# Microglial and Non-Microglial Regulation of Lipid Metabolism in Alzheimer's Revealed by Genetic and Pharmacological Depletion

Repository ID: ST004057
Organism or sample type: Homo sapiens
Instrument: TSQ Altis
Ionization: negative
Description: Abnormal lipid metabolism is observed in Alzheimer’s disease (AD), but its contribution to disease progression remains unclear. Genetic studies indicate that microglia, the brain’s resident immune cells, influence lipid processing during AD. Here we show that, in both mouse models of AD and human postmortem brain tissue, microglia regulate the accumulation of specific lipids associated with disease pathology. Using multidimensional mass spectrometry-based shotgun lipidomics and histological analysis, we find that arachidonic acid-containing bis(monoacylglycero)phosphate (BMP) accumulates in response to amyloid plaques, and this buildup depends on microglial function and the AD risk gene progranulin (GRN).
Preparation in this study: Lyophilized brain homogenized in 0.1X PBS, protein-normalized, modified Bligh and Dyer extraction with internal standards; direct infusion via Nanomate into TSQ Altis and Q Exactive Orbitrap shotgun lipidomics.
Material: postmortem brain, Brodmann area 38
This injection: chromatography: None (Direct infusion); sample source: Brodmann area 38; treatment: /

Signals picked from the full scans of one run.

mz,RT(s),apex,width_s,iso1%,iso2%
733.0,3,3.4e4,7,-,-
967.4,4,4.0e4,7,-,-
990.3,5,2.6e4,3,-,-
950.1,5,2.1e4,4,-,-
815.9,6,3.3e4,4,-,-
831.7,6,3.2e4,4,-,-
963.9,6,3.1e4,4,-,-
867.0,6,2.4e4,6,-,-
778.1,6,6.3e4,3,-,-
913.4,6,5.8e4,7,-,-
721.2,6,4.2e4,5,-,-
688.3,6,4.2e4,7,-,-
639.7,6,3.3e4,5,-,-
987.5,6,3.2e4,6,-,-
870.7,6,3.1e4,6,-,-
989.7,6,2.7e4,4,-,-
697.9,7,6.0e4,4,-,-
731.9,7,5.0e4,3,-,-
979.5,7,4.9e4,13,-,-
857.8,7,4.7e4,3,-,-
997.7,7,4.4e4,11,-,-
917.2,7,4.2e4,10,-,-
632.4,7,3.5e4,5,-,-
692.1,8,4.9e4,7,-,-
680.2,8,4.7e4,6,-,-
609.4,8,4.7e4,3,-,-
658.9,9,7.5e4,4,-,-
603.6,9,6.8e4,16,-,-
677.4,9,6.2e4,10,-,-
606.1,9,5.5e4,4,-,-
917.9,9,4.2e4,15,-,-
933.4,9,3.5e4,5,-,-
981.8,9,3.2e4,14,-,-
910.8,10,7.1e4,4,-,-
905.0,10,5.8e4,13,-,-
871.1,10,4.8e4,11,-,-
980.1,10,4.5e4,6,-,-
667.5,10,4.3e4,10,-,-
831.2,10,4.0e4,6,-,-
995.7,10,3.8e4,10,-,-
943.7,10,3.6e4,6,-,-
660.6,10,6.6e4,14,-,-
671.8,10,6.5e4,12,-,-
759.3,10,5.7e4,9,-,-
756.7,10,5.4e4,13,-,-
771.8,10,4.2e4,4,-,-
855.3,10,3.8e4,12,-,-
734.8,10,3.2e4,7,-,-
779.8,11,8.3e4,4,-,-
825.3,11,6.7e4,5,-,-
711.8,11,6.7e4,3,-,-
655.8,11,6.4e4,3,-,-
609.7,11,6.2e4,15,-,-
843.3,11,5.8e4,8,-,-
909.0,11,5.6e4,7,-,-
618.7,11,5.3e4,18,-,-
928.5,11,4.7e4,11,-,-
908.0,11,4.7e4,9,-,-
987.8,11,4.3e4,9,-,-
966.2,11,4.1e4,13,-,-
969.9,11,3.6e4,9,-,-
606.8,12,8.0e4,14,-,-
810.9,12,7.0e4,9,-,-
871.6,12,6.8e4,7,-,-
877.9,12,6.3e4,6,-,-
849.3,12,6.3e4,8,-,-
690.8,12,6.2e4,15,-,-
892.9,12,6.1e4,12,-,-
853.4,12,6.1e4,18,-,-
672.8,12,5.9e4,4,-,-
956.6,12,5.9e4,5,-,-
670.4,12,5.6e4,10,-,-
869.6,12,5.6e4,9,69,-
683.0,12,5.6e4,3,-,-
608.2,12,5.4e4,8,-,-
992.7,12,4.5e4,11,-,-
983.1,12,4.2e4,10,-,-
930.4,12,4.2e4,10,-,-
994.9,12,3.4e4,14,-,-
601.4,13,2.3e5,18,-,-
797.8,13,9.0e4,6,-,-
740.6,13,8.6e4,5,-,-
668.9,13,8.6e4,7,-,-
754.8,13,8.1e4,9,-,-
715.9,13,7.7e4,6,-,-
706.4,13,7.6e4,11,-,-
624.6,13,7.2e4,14,-,-
924.0,13,7.2e4,8,-,-
724.8,13,6.7e4,7,-,-
617.5,13,6.2e4,22,-,-
847.0,13,6.1e4,6,-,-
656.3,13,5.9e4,12,-,-
605.8,13,5.8e4,5,-,-
830.2,13,5.7e4,10,-,-
727.3,13,5.7e4,7,-,-
926.0,13,5.7e4,10,-,-
742.0,13,5.6e4,10,-,-
940.4,13,5.3e4,8,-,-
953.6,13,5.2e4,18,-,-
904.1,13,4.7e4,4,-,-
929.9,13,4.7e4,13,-,-
934.7,13,4.5e4,5,-,-
676.7,14,9.0e4,14,-,-
803.2,14,8.1e4,4,-,-
756.2,14,8.1e4,8,-,-
671.4,14,7.1e4,11,-,-
641.9,14,6.7e4,24,-,-
613.0,14,6.7e4,6,-,-
664.9,14,6.5e4,18,-,-
857.0,14,6.4e4,5,-,-
696.8,14,6.1e4,19,-,-
986.5,14,6.1e4,9,-,-
827.1,14,6.0e4,10,-,-
950.0,14,5.8e4,8,-,-
884.5,14,5.6e4,16,-,-
804.9,14,5.6e4,12,-,-
637.4,14,5.4e4,4,-,-
610.1,14,5.4e4,11,-,-
996.9,14,5.2e4,9,-,-
971.0,14,5.0e4,12,-,-
922.1,14,4.8e4,14,-,-
959.3,14,3.8e4,6,-,-
738.1,14,1.1e5,7,63,-
616.9,14,8.7e4,14,-,-
736.6,14,8.3e4,6,-,-
780.9,14,8.1e4,5,-,-
615.0,14,8.1e4,10,-,-
604.5,14,7.6e4,18,-,-
783.0,14,7.5e4,8,56,-
912.6,14,7.3e4,9,-,-
633.8,14,7.0e4,13,-,-
873.9,14,6.9e4,8,-,-
651.6,14,6.8e4,11,-,-
725.7,14,6.6e4,13,-,-
628.2,14,6.4e4,12,-,-
760.0,14,6.0e4,13,-,-
974.3,14,5.8e4,12,-,-
640.8,14,5.7e4,22,-,-
612.6,14,5.6e4,10,-,-
828.2,14,5.5e4,13,-,-
943.1,14,5.5e4,6,-,-
895.4,14,5.2e4,10,-,-
623.1,14,4.7e4,13,-,-
853.7,14,4.4e4,7,-,-
990.3,14,4.2e4,14,-,-
950.6,14,4.0e4,22,-,-
965.2,14,3.9e4,16,-,-
899.2,14,3.7e4,5,-,-
999.5,14,2.3e4,10,-,-
659.9,15,9.2e4,16,-,-
737.3,15,8.5e4,9,-,-
678.0,15,7.8e4,10,-,-
787.5,15,7.8e4,9,-,-
830.9,15,7.1e4,10,-,-
652.0,15,6.5e4,6,-,-
951.6,15,6.5e4,7,-,-
975.2,15,6.3e4,6,89,-
952.9,15,6.2e4,8,-,-
639.6,15,5.6e4,6,-,-
944.8,15,5.6e4,13,-,-
914.5,15,5.3e4,9,-,-
669.3,16,9.3e4,6,62,-
665.4,16,8.1e4,8,-,-
689.2,16,8.0e4,6,-,-
923.5,16,7.5e4,7,81,-
682.2,16,7.4e4,15,-,-
739.8,16,7.3e4,9,-,-
614.4,16,7.2e4,33,-,-
648.2,16,6.7e4,13,-,-
638.9,16,6.3e4,13,-,-
869.0,16,6.1e4,9,-,-
637.9,16,6.0e4,12,-,-
611.8,16,5.9e4,10,-,-
734.1,16,5.7e4,16,-,-
927.6,16,5.7e4,15,-,-
911.8,16,5.1e4,16,-,-
994.5,16,4.7e4,10,-,-
937.2,16,3.9e4,15,-,-
939.9,16,3.8e4,9,-,-
971.8,16,3.6e4,5,-,-
935.3,16,3.5e4,6,-,-
957.1,16,3.4e4,11,-,-
772.4,17,1.1e5,6,-,-
988.5,17,9.0e4,7,-,-
781.9,17,7.9e4,6,-,-
720.9,17,7.7e4,17,-,-
861.0,17,6.9e4,6,-,-
719.8,17,6.5e4,9,-,-
632.2,17,6.4e4,14,-,-
777.1,17,6.0e4,10,-,-
804.1,17,5.9e4,11,-,-
932.3,17,5.9e4,16,-,-
763.9,17,5.7e4,6,-,-
933.6,17,5.7e4,14,-,-
718.1,17,5.5e4,6,-,-
982.6,17,4.4e4,10,-,-
972.4,17,3.9e4,15,-,-
998.4,17,3.8e4,6,-,-
954.3,17,3.6e4,14,-,-
751.9,18,1.1e5,6,-,-
630.2,18,7.7e4,12,-,-
685.0,18,7.5e4,10,-,-
898.7,18,7.1e4,6,-,-
944.2,18,6.5e4,6,-,-
657.5,18,6.4e4,22,-,-
650.7,18,6.3e4,8,-,-
673.7,18,6.3e4,14,-,-
892.1,18,5.9e4,10,-,-
921.0,18,5.9e4,17,-,-
636.2,18,5.7e4,8,-,-
917.2,18,5.7e4,2,-,-
979.7,18,5.5e4,6,-,-
983.6,18,5.4e4,5,-,-
958.4,18,5.4e4,10,-,-
726.0,18,5.4e4,6,-,-
619.5,18,5.3e4,16,-,-
854.3,18,5.1e4,6,-,-
900.8,18,5.0e4,24,-,-
942.2,18,4.9e4,6,-,-
930.9,18,4.7e4,8,-,-
896.3,18,4.6e4,11,-,-
937.7,18,4.5e4,11,-,-
978.0,18,4.5e4,20,-,-
854.9,18,4.2e4,5,-,-
993.6,18,4.1e4,18,-,-
948.3,18,3.0e4,5,-,-
750.2,18,1.3e5,6,-,-
757.2,18,8.9e4,7,-,-
656.8,18,7.7e4,6,-,-
842.1,18,7.5e4,6,-,-
615.4,18,7.4e4,18,-,-
630.8,18,7.3e4,11,-,-
631.7,18,6.9e4,13,-,-
632.7,18,6.7e4,18,-,-
943.6,18,6.5e4,9,66,-
691.7,18,6.2e4,11,-,-
646.0,18,6.1e4,10,-,-
623.8,18,6.1e4,11,-,-
621.7,18,6.1e4,10,-,-
893.6,18,5.8e4,17,-,-
980.6,18,5.6e4,6,69,-
643.0,18,5.6e4,8,-,-
870.3,18,5.5e4,9,-,-
921.4,18,5.1e4,4,-,-
949.6,18,5.1e4,6,-,-
973.2,18,5.0e4,13,92,-
801.1,18,5.0e4,17,-,-
940.8,18,4.7e4,14,-,-
922.8,18,4.4e4,24,-,-
936.0,18,4.2e4,16,-,-
760.7,19,9.3e4,13,-,-
753.3,19,8.5e4,9,-,-
649.8,19,8.5e4,10,-,-
637.4,19,8.1e4,4,-,-
711.4,19,7.8e4,40,-,-
627.8,19,7.7e4,4,-,-
669.8,19,7.7e4,10,-,-
622.6,19,7.6e4,10,-,-
713.9,19,7.5e4,13,-,-
646.8,19,7.1e4,18,-,-
758.1,19,7.0e4,9,-,-
626.6,19,6.7e4,20,-,-
610.6,19,6.7e4,13,-,-
851.7,19,6.2e4,25,-,-
984.7,19,6.1e4,6,81,-
894.5,19,5.8e4,9,-,-
870.0,19,5.8e4,7,-,-
971.5,19,5.6e4,10,-,-
956.1,19,5.6e4,9,-,-
992.9,19,5.5e4,3,-,-
644.0,19,5.5e4,19,-,-
989.3,19,5.3e4,4,-,-
855.8,19,5.1e4,14,-,-
991.7,19,5.0e4,14,-,-
963.7,19,4.9e4,12,96,-
949.2,19,4.9e4,10,-,-
942.6,19,4.8e4,12,-,-
990.8,19,4.8e4,14,-,-
995.5,19,4.7e4,14,-,-
946.4,19,4.2e4,14,-,-
987.5,19,4.1e4,9,-,-
901.3,19,4.0e4,6,-,-
740.1,19,3.8e4,4,-,-
733.0,20,9.3e4,15,-,-
697.5,20,9.0e4,4,-,-
846.4,20,7.8e4,5,-,-
665.7,20,7.7e4,13,-,-
605.3,20,7.6e4,10,-,-
645.3,20,7.3e4,21,-,-
692.5,20,7.0e4,11,-,-
814.2,20,7.0e4,10,-,-
654.5,20,6.9e4,23,-,-
608.9,20,6.9e4,15,-,-
919.8,20,6.9e4,4,-,-
704.6,20,6.8e4,20,-,-
664.3,20,6.7e4,16,-,-
996.4,20,6.6e4,13,-,-
635.5,20,6.4e4,26,-,-
716.3,20,6.2e4,13,-,-
607.9,20,6.1e4,9,-,-
954.8,20,6.1e4,10,-,-
814.9,20,6.0e4,10,-,-
616.5,20,5.7e4,10,-,-
613.8,20,5.5e4,23,-,-
721.9,20,5.4e4,9,-,-
690.4,20,5.4e4,12,-,-
829.6,20,5.2e4,30,-,-
941.2,20,5.1e4,6,-,-
662.0,20,5.1e4,20,-,-
620.9,20,5.0e4,14,-,-
656.0,20,4.9e4,21,-,-
967.6,20,4.8e4,16,-,-
968.3,20,4.6e4,9,-,-
977.6,20,4.5e4,18,-,-
989.8,20,4.4e4,7,-,-
895.8,20,4.3e4,13,-,-
926.8,20,3.9e4,6,-,-
959.7,20,3.8e4,6,-,-
974.8,20,3.7e4,10,-,-
999.3,20,3.4e4,16,-,-
808.5,21,1.7e5,10,-,-
648.9,21,8.9e4,11,-,-
628.8,21,8.9e4,38,-,-
667.6,21,7.5e4,11,-,-
655.4,21,7.4e4,17,-,-
813.5,21,7.3e4,15,-,-
662.8,21,7.2e4,8,-,-
634.8,21,7.2e4,15,-,-
699.0,21,7.0e4,10,-,-
625.7,21,6.8e4,18,-,-
670.8,21,6.7e4,23,-,-
606.1,21,6.6e4,9,-,-
676.0,21,6.6e4,4,-,-
681.7,21,6.4e4,10,-,-
640.0,21,5.2e4,19,-,-
785.5,22,1.2e5,14,-,-
813.1,22,6.8e4,6,-,-
628.4,22,6.7e4,3,-,-
641.2,22,6.1e4,9,-,-
997.1,22,3.6e4,8,-,-
765.6,22,4.3e5,5,-,-
760.4,22,1.5e5,7,-,-
736.4,22,1.2e5,3,-,-
804.6,22,1.2e5,28,-,-
676.4,22,5.8e4,6,-,-
856.2,22,4.9e4,8,-,-
912.2,22,4.6e4,6,-,-
916.8,22,3.9e4,4,-,-
609.2,23,6.1e4,22,-,-
633.2,23,5.7e4,26,-,-
961.1,23,3.4e4,7,-,-
954.0,23,3.1e4,8,-,-
692.3,23,2.8e4,5,-,-
758.5,24,8.9e4,11,-,-
799.8,24,8.4e4,14,-,-
618.2,24,7.6e4,21,-,-
659.1,24,6.1e4,6,-,-
925.1,24,3.4e4,8,-,-
984.3,24,3.0e4,8,-,-
871.5,25,9.4e4,6,-,-
733.6,25,8.6e4,10,-,-
892.6,25,6.4e4,16,-,-
879.4,25,5.5e4,7,-,-
911.5,25,5.1e4,30,-,-
608.4,25,5.1e4,10,-,-
854.6,25,4.9e4,7,-,-
956.6,25,4.7e4,7,62,-
931.6,25,4.7e4,11,-,-
668.2,25,3.9e4,6,-,-
908.0,25,3.8e4,8,-,-
731.7,26,7.7e4,20,-,-
661.4,26,6.7e4,21,-,-
611.0,26,6.0e4,10,-,-
643.2,26,5.4e4,6,-,-
918.9,26,5.1e4,6,-,-
627.0,26,5.1e4,15,-,-
875.2,26,4.7e4,7,-,-
943.2,26,3.9e4,5,-,-
783.2,26,1.1e5,10,-,-
825.8,26,1.0e5,6,-,-
802.6,26,9.7e4,18,-,-
614.8,26,7.9e4,7,-,-
828.6,26,6.0e4,32,-,-
623.1,26,5.4e4,27,-,-
666.6,26,5.0e4,10,-,-
947.4,26,4.9e4,4,-,-
981.6,26,4.2e4,6,-,-
974.1,26,4.1e4,10,-,-
955.8,26,3.6e4,16,74,-
759.6,27,9.1e4,11,-,-
636.9,27,5.9e4,14,-,-
938.0,27,4.6e4,6,-,-
941.8,27,4.1e4,6,-,-
712.5,28,1.0e5,14,-,-
659.4,28,8.3e4,25,-,-
662.3,28,5.4e4,11,-,-
645.8,28,4.5e4,8,-,-
613.5,29,6.6e4,7,-,-
625.0,29,6.4e4,14,-,-
937.2,29,3.3e4,6,-,-
